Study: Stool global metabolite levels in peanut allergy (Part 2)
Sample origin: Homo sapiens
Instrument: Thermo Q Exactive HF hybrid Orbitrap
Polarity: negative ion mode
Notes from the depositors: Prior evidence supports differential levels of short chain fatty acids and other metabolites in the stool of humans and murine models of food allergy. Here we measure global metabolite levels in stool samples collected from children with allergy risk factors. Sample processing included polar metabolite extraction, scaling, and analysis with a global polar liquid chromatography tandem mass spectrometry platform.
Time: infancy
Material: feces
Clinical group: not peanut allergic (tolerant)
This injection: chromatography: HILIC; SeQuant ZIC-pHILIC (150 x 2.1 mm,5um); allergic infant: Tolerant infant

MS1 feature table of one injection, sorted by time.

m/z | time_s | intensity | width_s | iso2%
89.0386 | 680 | 6.5e4 | 17 | -
293.0807 | 680 | 5.4e4 | 14 | -
206.0487 | 680 | 5.4e4 | 14 | -
352.1293 | 680 | 5.3e4 | 9 | -
103.0390 | 680 | 5.3e4 | 8 | -
95.0128 | 680 | 5.1e4 | 33 | -
386.1569 | 680 | 5.1e4 | 14 | -
131.5316 | 680 | 5.0e4 | 4 | -
507.1499 | 682 | 2.2e5 | 13 | -
161.0817 | 682 | 1.6e5 | 17 | -
231.0615 | 682 | 1.0e5 | 8 | -
589.2362 | 682 | 8.2e4 | 15 | -
83.0491 | 682 | 6.6e4 | 10 | -
211.0818 | 682 | 5.6e4 | 25 | -
187.4453 | 682 | 5.0e4 | 15 | -
188.6695 | 682 | 4.7e4 | 7 | -
377.1198 | 683 | 2.0e5 | 11 | -
103.9980 | 683 | 8.4e4 | 21 | -
350.1092 | 683 | 7.3e4 | 13 | -
115.0392 | 683 | 6.4e4 | 10 | -
203.0014 | 683 | 5.8e4 | 15 | -
80.9640 | 683 | 5.4e4 | 22 | -
289.1403 | 683 | 5.2e4 | 12 | -
261.1091 | 683 | 5.0e4 | 25 | -
206.0101 | 683 | 4.6e4 | 6 | -
143.0707 | 683 | 4.4e4 | 12 | -
271.0040 | 684 | 2.3e5 | 15 | -
411.0746 | 684 | 1.7e5 | 15 | -
101.0597 | 684 | 1.5e5 | 17 | -
99.0441 | 684 | 1.2e5 | 14 | -
93.5234 | 684 | 1.2e5 | 17 | -
189.0529 | 684 | 1.0e5 | 17 | -
79.9562 | 684 | 9.7e4 | 15 | -
288.1200 | 684 | 9.2e4 | 19 | -
236.0772 | 684 | 7.7e4 | 18 | -
210.0376 | 684 | 7.1e4 | 10 | -
83.4938 | 684 | 6.9e4 | 11 | -
261.0727 | 684 | 6.7e4 | 20 | -
466.1234 | 684 | 6.0e4 | 10 | -
125.0035 | 684 | 5.9e4 | 15 | -
